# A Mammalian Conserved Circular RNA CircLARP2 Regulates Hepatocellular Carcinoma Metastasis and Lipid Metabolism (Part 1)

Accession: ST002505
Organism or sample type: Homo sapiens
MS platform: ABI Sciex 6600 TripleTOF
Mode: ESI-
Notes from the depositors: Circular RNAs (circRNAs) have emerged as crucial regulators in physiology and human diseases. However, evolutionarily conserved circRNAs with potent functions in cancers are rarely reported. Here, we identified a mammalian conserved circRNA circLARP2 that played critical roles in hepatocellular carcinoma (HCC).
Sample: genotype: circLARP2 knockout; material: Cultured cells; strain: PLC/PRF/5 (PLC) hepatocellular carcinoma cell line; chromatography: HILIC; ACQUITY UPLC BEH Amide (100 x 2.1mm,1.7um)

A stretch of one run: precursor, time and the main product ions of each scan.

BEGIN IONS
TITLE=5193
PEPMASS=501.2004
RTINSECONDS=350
59.0118 31
71.0117 31
74.0294 134
78.9555 47
78.9642 31
89.0251 202
100.0372 31
101.0234 63
107.0334 31
113.0258 47
114.0559 63
118.0536 999
119.0358 94
131.0396 47
134.0485 31
142.0532 31
143.0430 31
149.0454 31
161.0457 47
179.0549 424
211.0121 31
220.0824 31
221.0591 31
221.0716 31
245.0307 31
280.1210 31
END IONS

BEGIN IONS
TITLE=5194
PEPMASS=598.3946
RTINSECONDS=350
89.0251 119
101.0276 60
118.0505 367
134.0485 60
143.0278 60
176.0107 119
179.0549 179
259.0881 119
271.2047 60
357.0833 60
401.0249 60
457.0450 60
501.2032 119
501.2284 119
596.5195 60
598.3879 999
END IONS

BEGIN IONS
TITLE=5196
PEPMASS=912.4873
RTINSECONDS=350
259.0881 55
726.3654 37
726.3957 37
909.5877 18
912.4972 999
END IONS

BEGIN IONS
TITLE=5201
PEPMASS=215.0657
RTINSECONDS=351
74.0245 999
118.0490 300
END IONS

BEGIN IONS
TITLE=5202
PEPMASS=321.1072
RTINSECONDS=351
59.0074 49
59.0139 49
63.9623 49
74.0233 999
75.0265 49
78.9855 99
84.0493 99
93.0347 99
96.0458 247
99.0558 49
100.0021 346
109.0431 49
118.0475 516
123.0519 148
125.0787 49
127.0476 99
131.0412 49
147.0451 49
153.0674 198
157.0673 49
165.0593 99
167.0456 49
180.0283 49
180.0660 198
181.0554 49
185.0400 49
185.0572 247
195.0696 49
195.0813 49
199.0738 99
202.0468 99
243.0989 49
273.0753 49
275.0899 148
END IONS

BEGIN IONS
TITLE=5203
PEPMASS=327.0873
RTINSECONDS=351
80.9646 110
118.0536 55
123.0582 55
152.9996 168
165.0665 55
171.0098 110
207.0466 999
245.0395 138
END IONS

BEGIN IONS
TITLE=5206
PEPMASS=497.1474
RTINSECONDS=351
118.0505 919
159.0760 63
185.0897 126
195.1088 63
215.0626 190
215.0791 126
232.0712 63
245.0439 63
259.0904 999
END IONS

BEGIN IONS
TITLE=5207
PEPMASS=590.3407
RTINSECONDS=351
118.0444 334
215.0523 167
259.0858 501
449.0774 167
470.2941 999
471.2788 167
500.3070 167
590.3445 501
END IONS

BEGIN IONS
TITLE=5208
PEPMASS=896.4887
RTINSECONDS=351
893.6730 5
896.4769 999
END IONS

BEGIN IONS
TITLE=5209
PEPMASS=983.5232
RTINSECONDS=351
896.4685 220
897.4911 33
983.5107 999
END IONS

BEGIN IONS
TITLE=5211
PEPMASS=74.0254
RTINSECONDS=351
42.0044 141
45.0012 282
58.0025 141
74.0281 999
END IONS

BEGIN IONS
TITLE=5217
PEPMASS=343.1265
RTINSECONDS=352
59.0161 207
74.0269 310
86.0292 103
93.0360 103
96.0416 103
112.0405 310
118.0520 999
119.0357 103
119.0603 103
134.0696 103
140.0306 310
144.9939 103
145.0938 103
146.0686 207
147.0161 103
147.0587 103
151.0955 103
158.0267 103
158.0444 103
163.0974 207
166.0681 103
171.0024 103
171.0391 103
173.0832 103
176.0815 103
180.0811 103
191.0011 103
191.0147 103
191.0943 207
207.0850 103
223.0860 207
228.0622 103
235.0668 103
237.0443 103
257.1872 103
283.2622 207
END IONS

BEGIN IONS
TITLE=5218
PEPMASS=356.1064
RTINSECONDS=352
74.0269 210
118.0490 999
134.0485 41
171.0483 41
171.0740 82
215.0646 41
232.0668 41
259.0948 82
END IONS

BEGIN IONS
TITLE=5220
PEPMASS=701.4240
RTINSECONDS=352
118.0459 201
641.4020 402
653.3824 201
657.2383 201
671.4025 999
671.4462 402
672.4114 201
699.1838 201
END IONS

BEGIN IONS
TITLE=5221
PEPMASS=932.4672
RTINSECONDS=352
259.0790 95
641.3913 95
671.4097 189
701.4149 999
702.3976 95
702.4312 189
902.4103 95
929.5800 95
END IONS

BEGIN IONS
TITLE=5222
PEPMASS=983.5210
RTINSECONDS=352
932.4440 7
932.4612 7
983.5150 999
END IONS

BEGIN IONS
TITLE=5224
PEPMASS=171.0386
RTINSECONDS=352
74.0281 999
END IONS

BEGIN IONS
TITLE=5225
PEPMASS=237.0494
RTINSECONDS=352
74.0233 999
118.0505 672
END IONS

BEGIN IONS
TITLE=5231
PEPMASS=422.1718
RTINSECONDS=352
74.0221 250
96.0485 250
115.0033 125
118.0490 999
119.0495 250
123.0161 501
123.0223 125
123.0566 125
162.0565 250
171.0336 125
214.0767 501
215.0585 125
215.0750 125
220.0386 250
222.0797 125
235.0302 125
235.0496 125
245.0504 125
258.1029 626
259.0926 626
263.0954 250
281.0648 376
281.0860 125
281.1025 250
290.0231 125
378.1354 125
END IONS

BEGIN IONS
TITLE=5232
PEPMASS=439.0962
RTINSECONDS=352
61.9843 86
74.0221 86
99.0558 86
99.9993 43
112.0391 43
118.0474 129
119.0541 43
123.0145 86
131.0380 43
143.0463 485
145.0566 43
151.0488 86
153.0674 999
170.0922 43
175.0185 43
177.0300 401
185.0343 43
197.0547 768
214.0849 43
215.0626 43
229.0287 129
245.0438 86
259.0813 86
259.0994 43
261.0550 86
281.1096 43
281.1260 43
END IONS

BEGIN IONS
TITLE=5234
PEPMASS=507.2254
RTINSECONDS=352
59.0139 200
74.0209 200
74.0281 599
100.0428 200
118.0429 200
125.0363 200
160.0575 200
181.0913 200
184.1065 200
195.0460 200
199.1035 200
203.0266 200
215.0502 200
215.0646 200
224.1387 200
256.1314 599
270.1459 400
286.1381 599
334.0840 200
357.1630 200
378.0753 200
401.0642 200
420.1886 400
420.2145 200
477.2151 400
507.2327 999
END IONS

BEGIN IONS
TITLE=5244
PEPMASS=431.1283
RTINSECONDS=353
59.0064 75
71.0106 75
74.0173 75
74.0258 301
75.0241 75
87.0056 377
89.0265 151
95.0090 75
113.0229 151
114.0260 75
118.0491 999
119.0573 377
128.0364 151
140.0757 75
147.0197 75
161.0494 75
168.0643 151
200.0546 226
222.0402 75
237.0446 75
246.0481 75
250.0204 75
254.0670 75
290.0857 226
312.0616 151
312.0765 75
372.1864 75
431.1326 75
END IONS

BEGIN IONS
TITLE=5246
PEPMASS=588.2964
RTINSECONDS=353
96.0073 74
113.0349 37
113.0454 74
118.0460 37
130.0892 278
176.0743 37
196.0739 148
200.0427 37
210.0846 74
227.0958 111
228.1134 74
231.0215 37
259.0838 37
266.1151 37
312.0616 37
312.0765 37
316.1033 37
327.1606 111
328.1779 37
349.1440 185
350.0793 37
350.1529 74
385.0583 37
394.1078 37
444.0892 37
445.0847 37
447.2097 185
457.2527 37
482.2630 37
501.2760 37
514.2511 74
514.2798 37
515.2617 37
544.2726 419
558.2905 74
588.2984 999
END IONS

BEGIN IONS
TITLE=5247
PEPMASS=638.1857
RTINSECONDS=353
118.0506 200
215.0710 400
259.0906 999
349.1466 400
349.1597 200
400.1309 200
447.1949 400
447.2216 200
544.2726 400
588.2847 799
588.3052 599
END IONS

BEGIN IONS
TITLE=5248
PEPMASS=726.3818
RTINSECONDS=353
200.0506 17
215.0649 34
259.0883 68
260.0844 17
349.1414 17
378.0811 17
469.2164 17
469.2438 17
498.0722 17
504.1240 17
564.1258 17
585.1161 17
585.1603 17
585.2010 34
588.2847 17
645.1482 17
696.3562 34
706.3364 17
726.3736 999
END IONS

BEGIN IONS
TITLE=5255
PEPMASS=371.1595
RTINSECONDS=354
59.0150 999
71.0153 999
74.0198 999
74.0270 500
85.0339 999
88.0428 999
101.0235 500
113.0274 999
114.0560 999
115.0049 500
115.0848 500
118.0552 999
127.0509 999
158.0940 999
162.0513 999
END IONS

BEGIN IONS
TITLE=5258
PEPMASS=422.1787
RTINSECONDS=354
74.0222 80
100.0401 80
111.0197 40
111.0523 80
118.0537 356
123.0131 40
171.0246 40
180.0700 40
191.0033 40
214.0872 80
222.0276 40
235.0541 40
235.0714 40
235.1059 40
237.0403 80
237.1160 40
258.1077 80
258.1302 40
259.0815 40
260.1003 40
263.1025 80
281.0745 40
281.1122 999
282.1002 40
290.0402 80
302.1360 40
324.1153 40
378.0866 40
378.1604 40
END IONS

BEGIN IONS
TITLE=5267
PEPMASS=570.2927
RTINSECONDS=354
118.0491 333
200.0486 333
256.1249 333
264.1337 333
286.1265 333
286.1455 333
312.1634 333
327.1630 333
363.0614 333
400.0746 333
426.9298 333
429.2323 333
429.2905 333
456.2376 333
477.2155 333
481.2359 333
507.2205 333
526.2535 999
526.3179 333
526.3405 333
540.2609 333
END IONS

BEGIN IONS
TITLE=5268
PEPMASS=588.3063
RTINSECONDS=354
96.0086 44
96.0197 22
114.0170 88
118.0445 22
131.0413 22
165.0432 22
200.0546 44
201.0595 22
210.0927 22
210.1273 44
259.0792 44
319.0555 44
327.1732 66
328.1855 44
349.1518 196
385.0527 44
389.7072 22
390.2094 22
391.1509 22
400.0774 44
438.0396 44
444.1128 44
445.0787 44
447.2037 88
457.2466 44
482.0438 44
514.2351 44
514.2797 44
514.3148 44
526.0955 44
530.7986 44
544.2725 354
558.2871 44
558.7852 66
566.3171 44
588.3051 999
END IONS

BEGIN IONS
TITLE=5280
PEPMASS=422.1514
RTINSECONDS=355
74.0234 45
113.0319 45
118.0491 225
123.0177 135
199.0085 45
214.0727 45
215.0648 45
235.0692 135
237.0467 90
237.0575 45
237.1159 45
258.0918 45
259.0905 135
260.0187 45
263.0934 45
281.1098 999
290.0282 45
302.1311 45
END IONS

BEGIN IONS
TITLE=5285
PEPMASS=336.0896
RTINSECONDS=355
74.0269 400
75.0033 200
75.0107 599
89.0224 200
118.0520 400
129.0111 200
177.0338 400
195.0480 999
217.1219 200
294.1175 200
END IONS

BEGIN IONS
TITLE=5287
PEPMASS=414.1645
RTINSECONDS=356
115.0998 144
118.0459 287
130.0859 144
155.1152 144
170.0940 144
172.0587 144
172.0716 144
173.1164 144
173.1294 144
217.1240 999
269.1583 144
338.1207 144
384.1816 144
END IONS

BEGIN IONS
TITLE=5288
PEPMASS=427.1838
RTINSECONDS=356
113.0258 500
146.0449 250
156.0247 250
187.0697 250
197.0607 250
211.1060 500
215.0647 250
218.0194 250
252.0929 250
252.1040 250
281.1614 250
282.1070 250
285.9884 500
303.0523 500
323.1695 500
367.1583 250
367.3549 250
370.2693 250
397.1735 999
409.1782 250
END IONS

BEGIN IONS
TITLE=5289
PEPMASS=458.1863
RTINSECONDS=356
118.0398 250
118.0520 749
130.0859 250
155.0417 250
155.0819 250
172.0679 749
185.0457 250
217.1199 250
273.1078 250
299.1123 250
398.0505 250
414.1588 999
414.2303 250
414.2589 999
414.2847 749
428.1904 250
458.1841 749
END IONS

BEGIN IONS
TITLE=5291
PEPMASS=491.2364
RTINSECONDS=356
74.0269 205
89.0264 68
100.0428 136
116.0666 68
118.0490 999
130.0907 68
143.1203 68
153.0622 136
171.0355 68
179.0474 68
215.0626 341
226.1543 136
270.1459 515
271.1445 68
303.1013 68
341.0986 136
350.0921 68
491.2309 474
END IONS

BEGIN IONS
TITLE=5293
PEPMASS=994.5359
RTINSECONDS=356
89.0211 132
100.0344 132
101.0192 132
113.0228 397
118.0474 265
119.0357 132
143.0312 132
161.0492 132
179.0530 397
457.2312 397
501.2126 132
888.9954 265
933.1865 132
951.0287 132
994.5359 999
END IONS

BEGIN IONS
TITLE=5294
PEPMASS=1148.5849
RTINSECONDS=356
259.0790 500
994.5270 999
1118.5304 500
1130.5459 500
END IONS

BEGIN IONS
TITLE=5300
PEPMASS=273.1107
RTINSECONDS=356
74.0257 999
110.0682 250
115.0892 749
118.0520 749
136.0504 500
143.1135 250
145.1006 500
154.0617 500
157.0919 250
188.9366 250
END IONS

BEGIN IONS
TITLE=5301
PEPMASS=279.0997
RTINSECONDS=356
71.0247 999
88.0374 999
88.0467 333
91.0557 999
99.0572 333
114.9958 333
115.0033 666
116.0681 333
117.0724 333
118.0474 333
141.0150 333
146.0568 333
147.0485 333
154.0582 333
163.0849 666
163.0938 333
164.0697 333
END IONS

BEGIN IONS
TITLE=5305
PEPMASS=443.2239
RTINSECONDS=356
74.0233 144
88.0374 144
89.0277 288
101.0276 144
118.0520 999
119.0403 144
141.0684 144
159.0777 144
229.1266 288
257.1579 144
303.0401 144
303.0768 144
356.0485 144
END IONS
